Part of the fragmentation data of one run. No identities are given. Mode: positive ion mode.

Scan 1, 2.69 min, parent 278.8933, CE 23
- ++++ >50%: 114.042,115.985,155.058,160.919

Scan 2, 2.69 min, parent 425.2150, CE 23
- ++++ >50%: 425.216
- +++ 15-50%: 62.952,102.126,120.118,129.002,153.174,233.260,340.065,367.942,379.184,386.117,402.475

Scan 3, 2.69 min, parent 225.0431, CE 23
- ++++ >50%: 225.043
- +++ 15-50%: 67.082,79.105,202.065

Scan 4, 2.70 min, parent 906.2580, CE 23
- ++++ >50%: 123.094,199.199,236.728,290.725,313.069,340.132,355.071,357.316,394.288,408.384,499.176,569.447

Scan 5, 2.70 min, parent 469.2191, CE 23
- ++++ >50%: 469.219
- +++ 15-50%: 77.888,99.887,126.956,143.926,189.017,202.065,218.841,285.288

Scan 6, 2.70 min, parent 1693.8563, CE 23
- ++++ >50%: 151.019,160.494,165.778,168.360,173.968,174.875,174.985,180.435,202.089,260.312,485.970,520.989,639.994,742.972,1681.470

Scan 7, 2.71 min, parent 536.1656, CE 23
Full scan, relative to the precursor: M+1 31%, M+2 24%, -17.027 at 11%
- ++++ >50%: 299.062,415.037
- +++ 15-50%: 122.042,151.989,202.089,236.755,276.180,281.051,359.029,360.837,367.716,503.104,505.188

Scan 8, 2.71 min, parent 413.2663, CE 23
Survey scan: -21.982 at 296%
- ++++ >50%: 413.266
- +++ 15-50%: 87.982,202.089,225.985,229.135,286.831,410.400

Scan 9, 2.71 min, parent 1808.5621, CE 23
- ++++ >50%: 367.255,420.696,440.590,626.827,647.744,743.617,825.639,1248.680,1464.684

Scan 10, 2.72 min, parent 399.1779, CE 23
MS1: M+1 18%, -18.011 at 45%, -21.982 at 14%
- ++++ >50%: 399.178
- + <4%: 95.873,117.070,142.923,274.002,306.906

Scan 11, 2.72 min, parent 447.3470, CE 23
- ++++ >50%: 78.104,154.044,175.149,300.290,365.853,429.147

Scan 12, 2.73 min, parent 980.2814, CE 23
- ++++ >50%: 107.967,125.137,152.804,171.905,202.089,418.205,862.344

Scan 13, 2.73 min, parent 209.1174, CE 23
- ++++ >50%: 135.080,209.117

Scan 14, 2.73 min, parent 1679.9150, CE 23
- ++++ >50%: 157.682,168.652,170.318,191.888,202.066,202.089,328.256,446.948,775.191,1452.974

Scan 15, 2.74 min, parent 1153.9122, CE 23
- ++++ >50%: 151.034,164.112,167.899,171.084,382.718,417.268,539.379,615.817,665.880,821.735,1127.814

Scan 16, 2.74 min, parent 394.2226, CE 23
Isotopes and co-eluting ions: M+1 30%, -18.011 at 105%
- ++++ >50%: 64.920,82.988,225.969

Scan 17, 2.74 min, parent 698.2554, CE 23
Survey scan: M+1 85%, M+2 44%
- ++++ >50%: 295.103,369.122
- +++ 15-50%: 136.035,172.874,221.084,239.095,425.198,600.018,643.790,661.978

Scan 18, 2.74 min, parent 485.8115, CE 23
- ++++ >50%: 87.803,111.930,182.631,193.818,330.637

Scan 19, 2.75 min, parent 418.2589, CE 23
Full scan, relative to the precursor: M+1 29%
- ++++ >50%: 142.864,202.066,344.075
- +++ 15-50%: 136.904,152.025,309.132

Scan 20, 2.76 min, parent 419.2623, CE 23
- ++++ >50%: 50.809,51.557,60.911,61.877,64.547,67.098,81.358,81.418,156.518,197.303

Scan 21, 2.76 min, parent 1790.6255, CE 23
- ++++ >50%: 170.742,190.697,273.127,326.601,328.809,472.060,492.061,511.829,630.222,906.066,1089.249,1440.954,1734.144

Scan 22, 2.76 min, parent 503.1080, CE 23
- ++++ >50%: 281.051,299.062,415.036
- +++ 15-50%: 57.923,67.033,92.099,97.960,100.031,149.045,167.056,359.027,365.388,469.016

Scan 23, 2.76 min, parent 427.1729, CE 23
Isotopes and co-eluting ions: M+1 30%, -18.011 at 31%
- ++++ >50%: 427.172
- +++ 15-50%: 57.954,110.942,195.818,368.338
- ++ 4-15%: 103.991

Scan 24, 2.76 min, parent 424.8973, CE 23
- ++++ >50%: 52.930,64.016

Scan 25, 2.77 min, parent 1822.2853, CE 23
- ++++ >50%: 202.066,270.466,515.624,1571.096
- +++ 15-50%: 152.419,191.500,261.271,293.459,295.632,370.497,380.574,389.621,616.595,832.606,1260.759

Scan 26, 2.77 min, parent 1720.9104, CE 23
- ++++ >50%: 157.125,160.727,214.040,233.292,247.599,284.996,293.130,1049.573,1517.508,1696.941

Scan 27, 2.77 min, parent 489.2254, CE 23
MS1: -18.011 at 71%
- ++++ >50%: 489.225
- ++ 4-15%: 56.020,67.904,81.082,185.837,245.096,293.100,315.106,388.462,409.126

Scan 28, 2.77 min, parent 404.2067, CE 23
- ++++ >50%: 52.927,62.994,77.022,88.978,167.944,369.418

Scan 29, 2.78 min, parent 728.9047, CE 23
- ++++ >50%: 105.962,121.084,190.942,528.362

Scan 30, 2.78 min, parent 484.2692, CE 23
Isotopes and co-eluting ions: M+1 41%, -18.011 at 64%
- ++++ >50%: 484.276
- +++ 15-50%: 58.889,65.972,107.868,130.092

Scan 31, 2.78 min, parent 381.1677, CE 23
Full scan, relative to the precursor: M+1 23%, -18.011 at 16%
- ++++ >50%: 381.167
- ++ 4-15%: 56.961,63.094,131.919,312.861

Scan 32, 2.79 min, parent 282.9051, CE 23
- ++++ >50%: 85.059,209.095,265.253

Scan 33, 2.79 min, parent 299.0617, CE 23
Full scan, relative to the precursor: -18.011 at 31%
- ++++ >50%: 85.956,202.876,299.063

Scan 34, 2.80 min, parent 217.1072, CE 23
- ++++ >50%: 217.108
- +++ 15-50%: 65.888,104.893,155.070,202.066
- ++ 4-15%: 83.998,108.875

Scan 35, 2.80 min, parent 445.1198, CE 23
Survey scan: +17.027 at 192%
- ++++ >50%: 359.029
- +++ 15-50%: 53.936,69.033,79.971,117.957,403.888

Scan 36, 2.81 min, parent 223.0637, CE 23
- ++++ >50%: 223.064
- ++ 4-15%: 146.113

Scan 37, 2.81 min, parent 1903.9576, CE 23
- ++++ >50%: 171.945,178.001,210.804,229.368,349.598,420.180,433.774,669.545,777.685,1294.340,1754.953

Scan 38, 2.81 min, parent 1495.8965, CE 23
- ++++ >50%: 196.950,218.273,223.084,267.727,456.397,526.291,577.161,779.331,976.900

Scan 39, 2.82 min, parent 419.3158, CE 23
- ++++ >50%: 52.206,53.516,64.977,75.831,85.311,87.299,90.560,148.144,165.245,183.665,228.745,231.657,263.478

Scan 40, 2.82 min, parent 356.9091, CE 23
- ++++ >50%: 75.350,84.387,91.507,94.299,120.316,131.204,152.375,335.274

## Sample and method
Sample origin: Homo sapiens
Mass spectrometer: Thermo Orbitrap Exploris 240
Study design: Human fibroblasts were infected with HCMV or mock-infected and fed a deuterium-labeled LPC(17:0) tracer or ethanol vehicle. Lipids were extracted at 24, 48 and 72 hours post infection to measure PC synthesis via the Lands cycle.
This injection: time: 48 hours post infection; material: cultured fibroblast cells; treatment: HCMV infection (TB40/E-GFP); strain: HFF-hTERT fibroblasts; sample source: Primary human fibroblast cells (HFF)
Dataset: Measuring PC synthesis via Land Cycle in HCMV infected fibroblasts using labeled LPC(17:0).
